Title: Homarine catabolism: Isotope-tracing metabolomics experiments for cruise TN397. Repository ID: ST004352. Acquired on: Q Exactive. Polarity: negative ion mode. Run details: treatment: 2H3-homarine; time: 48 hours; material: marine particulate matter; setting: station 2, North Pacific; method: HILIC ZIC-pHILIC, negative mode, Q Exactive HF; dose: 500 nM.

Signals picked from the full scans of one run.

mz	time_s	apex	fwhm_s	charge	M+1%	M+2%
255.087	103	4.3e5	7	-	-	-
114.935	103	1.0e5	72	-	-	-
140.046	103	7.9e4	8	-	-	-
124.066	103	4.9e4	11	-	-	-
224.985	104	2.3e5	6	-	-	-
152.034	104	6.2e4	6	-	-	-
153.091	104	6.0e4	14	-	-	-
199.007	105	1.0e5	5	-	-	-
78.918	105	8.7e4	72	-	-	-
169.014	105	6.2e4	6	-	-	-
211.097	105	5.8e4	6	-	-	-
137.023	106	2.6e5	5	-	-	-
147.084	106	7.2e4	7	-	-	-
247.112	107	1.2e5	9	-	-	-
213.073	107	1.1e5	6	-	-	-
180.033	107	8.8e4	5	-	-	-
119.049	107	8.7e4	13	-	-	-
330.204	107	8.7e4	23	-	-	-
107.049	107	8.3e4	11	-	-	-
91.039	107	6.4e4	21	-	-	-
287.129	107	5.3e4	7	-	-	-
305.125	108	1.5e5	7	-	-	-
187.133	108	5.6e4	10	-	-	-
163.039	109	1.7e5	11	-	-	-
112.039	109	1.0e5	18	-	-	-
165.018	109	9.9e4	5	-	-	-
223.097	109	6.7e4	11	-	-	-
187.097	109	5.1e4	7	-	-	-
171.011	110	4.2e5	6	-	-	-
146.071	110	2.9e5	36	-	-	-
123.019	110	7.9e4	21	-	-	-
158.035	110	6.2e4	8	-	-	-
99.008	110	5.4e4	15	-	-	-
138.019	111	2.0e5	9	-	-	-
160.083	111	1.2e5	7	-	-	-
318.149	111	7.8e4	11	-	-	-
82.960	111	7.6e4	33	-	-	-
215.118	111	6.9e4	18	-	-	-
215.093	111	6.8e4	13	-	-	-
164.034	111	6.8e4	4	-	-	-
141.055	111	5.2e4	9	-	-	-
61.001	112	3.2e5	6	-	-	-
215.140	112	1.5e5	8	-	-	-
241.072	112	8.5e4	15	-	-	-
111.044	112	6.9e4	14	-	-	-
214.078	112	6.6e4	10	-	-	-
135.044	113	4.9e5	3	-	-	-
98.966	113	3.4e5	8	-	-	-
183.102	113	2.5e5	13	-	-	-
154.086	113	1.3e5	53	-	-	-
219.052	113	1.2e5	6	-	-	-
113.060	113	1.0e5	10	-	-	-
357.215	113	9.8e4	12	-	-	-
401.158	113	9.4e4	6	-	-	-
336.327	113	8.5e4	23	-	-	-
109.941	113	7.1e4	35	-	-	-
131.070	114	3.2e5	6	-	-	-
284.268	114	1.6e5	89	-	-	-
327.135	114	1.4e5	8	-	-	-
117.019	114	9.7e4	17	-	-	-
213.043	114	9.5e4	6	-	-	-
139.003	114	6.9e4	5	-	-	-
157.086	114	1.3e5	22	-	-	-
208.110	114	6.5e4	15	-	-	-
127.039	114	5.4e4	16	-	-	-
138.066	115	5.0e5	6	1	9	-
107.024	115	4.3e5	23	-	-	-
65.997	115	4.0e5	10	-	-	-
93.033	115	3.9e5	35	-	-	-
112.051	115	2.3e5	4	-	-	-
94.040	115	2.1e5	11	-	-	-
148.062	115	2.0e5	22	-	-	-
160.062	115	1.9e5	14	-	-	-
137.046	115	1.7e5	5	-	-	-
85.040	115	1.5e5	4	-	-	-
140.046	115	1.5e5	6	-	-	-
227.140	115	1.4e5	8	-	-	-
80.024	115	1.3e5	8	-	-	-
94.003	115	1.2e5	9	-	-	-
204.089	115	1.2e5	14	-	-	-
115.050	115	1.0e5	28	-	-	-
93.045	115	1.0e5	14	-	-	-
150.030	115	9.6e4	19	-	-	-
155.070	115	8.8e4	14	-	-	-
110.024	115	8.5e4	72	-	-	-
239.140	115	8.2e4	66	-	-	-
96.019	115	8.1e4	19	-	-	-
201.089	115	7.8e4	22	-	-	-
126.030	115	7.6e4	19	-	-	-
228.089	115	7.6e4	16	-	-	-
125.071	115	7.2e4	37	-	-	-
193.073	115	6.5e4	12	-	-	-
107.060	115	6.3e4	9	-	-	-
172.070	115	6.2e4	22	-	-	-
139.062	115	6.0e4	5	-	-	-
243.100	115	5.6e4	12	-	-	-
238.127	115	5.4e4	24	-	-	-
178.073	115	5.1e4	12	-	-	-
98.966	116	3.5e5	40	-	-	-
173.118	116	3.1e5	7	-	-	-
293.151	116	2.4e5	13	-	-	-
245.103	116	1.4e5	9	-	-	-
286.177	116	7.5e4	19	-	-	-
187.098	116	6.3e4	23	-	-	-
387.225	116	5.3e4	13	-	-	-
473.283	116	4.5e4	7	-	-	-
109.065	117	1.2e5	7	-	-	-
133.059	118	1.2e5	31	-	-	-
146.054	118	8.0e4	29	-	-	-
134.059	118	7.7e4	38	-	-	-
79.029	119	1.1e5	35	-	-	-
458.262	119	4.8e4	8	-	-	-
137.054	119	4.8e4	8	-	-	-
228.069	119	4.7e4	10	-	-	-
61.037	120	7.8e4	11	-	-	-
316.188	120	6.7e4	18	-	-	-
428.251	120	4.5e4	11	-	-	-
115.039	122	2.4e5	8	-	-	-
124.059	122	5.4e4	14	-	-	-
61.002	123	2.6e5	5	-	-	-
162.902	123	2.0e5	6	-	-	-
94.029	123	1.8e5	22	-	-	-
247.119	123	8.1e4	4	-	-	-
179.034	123	7.9e4	9	-	-	-
176.082	123	6.9e4	32	-	-	-
164.899	124	1.1e5	5	-	-	-
175.002	124	5.6e4	5	-	-	-
227.202	124	4.7e4	15	-	-	-
235.109	124	2.2e5	9	-	-	-
272.162	124	9.5e4	16	-	-	-
261.134	124	7.0e4	6	-	-	-
239.113	124	6.0e4	26	-	-	-
76.987	125	3.3e5	4	-	-	-
111.019	125	1.9e5	30	-	-	-
164.082	125	1.3e5	35	-	-	-
199.073	125	9.1e4	34	-	-	-
119.035	125	8.6e4	29	-	-	-
218.105	125	6.4e4	8	-	-	-
107.060	125	6.0e4	11	-	-	-
66.017	125	5.4e4	7	-	-	-
151.050	125	5.4e4	18	-	-	-
147.055	125	4.5e4	16	-	-	-
123.067	126	2.0e5	11	-	-	-
61.027	126	1.1e5	52	-	-	-
131.060	126	4.6e4	7	-	-	-
112.014	127	6.5e4	18	-	-	-
193.108	128	2.4e5	7	-	-	-
241.072	128	8.6e4	12	-	-	-
142.957	128	5.4e4	4	-	-	-
105.055	129	1.1e5	5	-	-	-
241.120	129	6.6e4	6	-	-	-
198.078	130	2.5e5	26	-	-	-
199.061	130	1.5e5	15	-	-	-
160.051	130	1.4e5	32	-	-	-
114.935	130	1.0e5	11	-	-	-
156.996	130	8.5e4	7	-	-	-
141.055	131	9.7e4	12	-	-	-
343.199	131	9.0e4	14	-	-	-
158.081	131	6.8e4	10	-	-	-
263.649	131	6.5e4	14	-	-	-
215.009	131	6.4e4	11	-	-	-
144.975	131	4.8e4	14	-	-	-
245.096	131	4.5e4	7	-	-	-
173.045	132	2.1e5	7	-	-	-
174.078	132	1.4e5	20	-	-	-
152.985	132	1.2e5	5	-	-	-
117.020	132	1.2e5	6	-	-	-
156.056	132	1.1e5	24	-	-	-
183.067	132	1.1e5	20	-	-	-
115.029	132	1.0e5	25	-	-	-
248.766	132	9.8e4	12	-	-	-
158.071	132	9.4e4	91	-	-	-
169.051	132	8.8e4	26	-	-	-
164.046	132	8.6e4	21	-	-	-
239.106	132	8.4e4	41	-	-	-
211.912	132	6.9e4	12	-	-	-
213.124	132	6.8e4	6	-	-	-
90.009	133	4.7e5	18	-	-	-
144.056	133	2.6e5	29	-	-	-
133.040	133	2.3e5	4	-	-	-
119.060	133	1.7e5	38	-	-	-
119.024	133	1.5e5	13	-	-	-
213.089	133	1.5e5	22	-	-	-
105.982	133	1.4e5	5	-	-	-
302.172	133	1.1e5	14	-	-	-
191.093	133	1.0e5	35	-	-	-
155.035	133	9.3e4	9	-	-	-
174.067	133	9.1e4	22	-	-	-
187.073	133	7.9e4	27	-	-	-
178.062	133	7.8e4	21	-	-	-
191.057	133	7.7e4	12	-	-	-
176.093	133	6.0e4	14	-	-	-
243.100	133	5.7e4	13	-	-	-
137.071	133	5.0e4	14	-	-	-
97.003	133	4.9e4	14	-	-	-
172.051	133	4.7e4	13	-	-	-
93.000	134	5.3e5	4	-	-	-
208.110	134	2.1e5	11	2	29	-
190.054	134	1.4e5	5	-	-	-
373.209	134	1.1e5	14	-	-	-
189.017	134	8.4e4	4	-	-	-
74.990	134	4.5e5	4	-	-	-
92.020	134	3.6e5	5	-	-	-
93.018	134	2.5e5	4	-	-	-
159.102	134	1.6e5	6	-	-	-
283.119	134	1.2e5	11	-	-	-
265.120	134	1.1e5	6	-	-	-
187.061	135	2.9e5	12	-	-	-
61.001	135	2.0e5	6	-	-	-
279.135	135	1.6e5	8	-	-	-
111.008	135	1.6e5	6	-	-	-
218.068	135	1.0e5	6	-	-	-
108.044	135	7.2e4	34	-	-	-
80.024	135	6.8e4	15	-	-	-
444.247	135	5.2e4	6	-	-	-
179.071	135	4.8e4	5	-	-	-
231.135	136	4.7e5	5	-	-	-
157.086	136	3.7e5	5	-	-	-
219.081	136	2.7e5	5	-	-	-
117.055	136	2.5e5	7	-	-	-
99.044	136	2.4e5	5	-	-	-
127.003	136	2.0e5	4	-	-	-
185.045	136	5.9e4	20	-	-	-
170.081	136	5.4e4	4	-	-	-
129.055	137	5.3e5	5	-	-	-
172.061	137	5.2e5	5	-	-	-
99.008	137	4.1e5	4	-	-	-
288.157	137	3.8e5	5	-	-	-
251.104	137	3.0e5	5	-	-	-
119.016	137	2.7e5	3	-	-	-
292.130	137	2.4e5	5	-	-	-
146.045	137	2.3e5	4	-	-	-
221.093	137	2.2e5	7	-	-	-
329.183	137	1.9e5	4	-	-	-
143.034	137	1.8e5	4	-	-	-
359.194	137	1.7e5	5	-	-	-
114.019	137	1.6e5	7	-	-	-
221.068	137	1.6e5	4	-	-	-
101.023	137	1.5e5	5	-	-	-
113.023	137	1.2e5	6	-	-	-
201.077	137	1.2e5	20	-	-	-
227.104	137	1.0e5	10	-	-	-
430.231	137	8.9e4	5	-	-	-
127.039	137	6.8e4	6	-	-	-
125.060	137	6.6e4	13	-	-	-
322.141	137	6.2e4	4	-	-	-
97.028	137	6.0e4	8	-	-	-
207.102	137	5.6e4	5	-	-	-
289.093	138	5.5e5	4	-	-	-
267.146	138	1.7e5	4	-	-	-
131.070	138	1.4e5	5	-	-	-
214.114	138	1.3e5	4	-	-	-
278.115	138	1.1e5	5	-	-	-
145.086	138	9.4e4	6	-	-	-
141.018	138	9.2e4	5	-	-	-
113.060	138	5.4e4	10	-	-	-
153.055	138	4.5e4	4	-	-	-
143.070	139	2.8e5	5	-	-	-
169.097	139	1.9e5	92	-	-	-
137.035	139	1.8e5	5	-	-	-
244.130	139	1.6e5	12	-	-	-
191.057	139	5.8e4	17	-	-	-
151.050	139	5.7e4	20	-	-	-
345.178	139	4.9e4	6	-	-	-
168.059	139	4.7e4	6	-	-	-
115.050	139	4.6e4	10	-	-	-
94.003	140	5.4e4	11	-	-	-
116.034	140	5.2e4	15	-	-	-
96.909	141	7.7e4	6	-	-	-
249.177	141	7.6e4	19	-	-	-
97.009	141	6.1e4	5	-	-	-
112.014	141	5.3e4	15	-	-	-
93.020	141	4.7e4	4	-	-	-
123.027	142	1.2e5	6	-	-	-
216.909	142	5.0e4	9	-	-	-
134.894	142	5.0e4	12	-	-	-
194.927	143	1.1e5	12	-	-	-
88.987	143	7.9e4	55	-	-	-
61.998	144	1.2e5	19	-	-	-
126.030	144	5.8e4	15	-	-	-
122.035	144	3.1e5	7	-	-	-
134.046	145	1.1e5	19	-	-	-
154.998	145	8.4e4	12	-	-	-
133.991	146	5.5e4	10	-	-	-
82.960	148	6.5e4	14	-	-	-
100.003	149	5.7e4	21	-	-	-
196.910	150	5.8e4	21	-	-	-
177.077	151	2.5e5	36	-	-	-
61.037	151	8.4e4	16	-	-	-
99.055	151	5.8e4	8	-	-	-
119.035	151	5.7e4	15	-	-	-
115.006	153	5.2e4	31	-	-	-
95.024	154	4.5e5	43	-	-	-
91.039	154	7.3e4	41	-	-	-
126.952	154	7.1e4	14	-	-	-
176.057	154	4.9e4	8	-	-	-
137.054	154	4.6e4	8	-	-	-
161.064	155	6.6e4	9	-	-	-
119.048	155	5.1e4	9	-	-	-
94.003	156	7.3e4	8	-	-	-
150.030	156	5.9e4	19	-	-	-
114.935	157	1.4e5	14	-	-	-
215.009	157	4.5e4	12	-	-	-
116.933	158	8.5e4	9	-	-	-
146.054	158	7.6e4	25	-	-	-
112.050	158	6.3e4	16	-	-	-
231.135	159	5.1e4	17	-	-	-
98.966	160	3.1e5	6	-	-	-
112.014	160	6.0e4	51	-	-	-
126.030	160	5.5e4	7	-	-	-
176.093	160	5.1e4	19	-	-	-
213.073	161	1.1e5	6	-	-	-
117.019	161	9.1e4	10	-	-	-
116.034	161	5.1e4	9	-	-	-
230.105	162	5.3e4	7	-	-	-
227.202	162	5.0e4	12	-	-	-
98.966	163	3.0e5	7	-	-	-
61.036	163	1.0e5	41	-	-	-
68.024	163	6.8e4	17	-	-	-
125.071	163	6.3e4	41	-	-	-
121.059	164	7.1e4	32	-	-	-
237.089	164	5.7e4	12	-	-	-
134.894	164	4.7e4	15	-	-	-
473.282	164	4.5e4	17	-	-	-
108.019	165	3.1e5	34	-	-	-
117.020	165	1.0e5	6	-	-	-
80.024	165	8.2e4	30	-	-	-
119.035	165	8.0e4	6	-	-	-
211.073	165	7.2e4	32	-	-	-
169.051	165	6.8e4	22	-	-	-
203.093	165	6.8e4	28	-	-	-
147.055	165	5.0e4	5	-	-	-
141.066	165	4.5e4	10	-	-	-
76.987	166	4.0e5	6	-	-	-
132.039	167	5.5e4	6	-	-	-
189.089	167	4.6e4	8	-	-	-
158.054	167	4.5e4	16	-	-	-
137.071	168	7.1e4	16	-	-	-
249.178	168	6.2e4	6	-	-	-
96.984	168	5.5e4	13	-	-	-
222.970	168	5.4e4	15	-	-	-
110.071	168	4.5e4	16	-	-	-
178.062	169	5.5e4	19	-	-	-
219.081	170	4.9e4	14	-	-	-
213.089	170	1.0e5	21	-	-	-
134.054	170	4.5e4	10	-	-	-
101.034	171	7.2e4	14	-	-	-
134.059	172	7.0e4	42	-	-	-
241.083	173	1.2e5	22	-	-	-
96.044	173	6.5e4	48	-	-	-
239.106	174	8.3e4	47	-	-	-
174.067	174	7.5e4	43	-	-	-
68.024	176	7.4e4	22	-	-	-
258.146	176	6.3e4	14	-	-	-
191.057	176	5.4e4	6	-	-	-
93.019	177	6.5e4	30	-	-	-
95.024	178	4.8e5	27	-	-	-
122.035	178	4.4e5	40	-	-	-
123.067	178	2.2e5	30	-	-	-
173.082	178	2.1e5	35	-	-	-
161.082	178	1.8e5	31	-	-	-
185.082	178	1.4e5	6	-	-	-
84.027	178	1.1e5	30	-	-	-
146.046	178	1.0e5	8	-	-	-
143.035	178	7.9e4	8	-	-	-
155.035	178	7.8e4	46	-	-	-
112.050	178	6.8e4	14	-	-	-
96.019	178	6.4e4	18	-	-	-
187.073	178	6.3e4	22	-	-	-
179.057	178	5.8e4	28	-	-	-
106.097	178	5.8e4	7	-	-	-
131.043	178	5.1e4	18	-	-	-
230.104	178	4.7e4	9	-	-	-
205.159	179	1.6e5	236	-	-	-
97.958	179	4.8e4	12	-	-	-
196.062	180	6.7e4	39	-	-	-
215.009	180	4.9e4	12	-	-	-
205.072	180	4.6e4	8	-	-	-
99.044	180	4.6e4	18	-	-	-
101.060	181	2.4e5	24	-	-	-
248.766	181	9.5e4	14	-	-	-
211.912	181	7.0e4	14	-	-	-
212.235	181	6.6e4	11	-	-	-
304.079	181	6.3e4	19	-	-	-
117.019	181	6.3e4	13	-	-	-
249.178	182	7.1e4	8	-	-	-
105.982	182	4.8e4	7	-	-	-
147.030	182	5.9e4	8	-	-	-
61.010	182	4.9e4	10	-	-	-
117.019	183	6.1e4	38	-	-	-
98.966	184	2.4e5	6	-	-	-
238.128	185	7.0e4	22	-	-	-
126.038	185	5.8e4	17	-	-	-
157.011	185	5.6e4	23	-	-	-
110.071	186	5.2e4	5	-	-	-
249.970	188	2.2e5	272	-	-	-
222.970	188	5.1e4	13	-	-	-
192.913	189	1.5e5	11	-	-	-
194.910	189	1.0e5	8	-	-	-
235.121	189	1.0e5	60	-	-	-
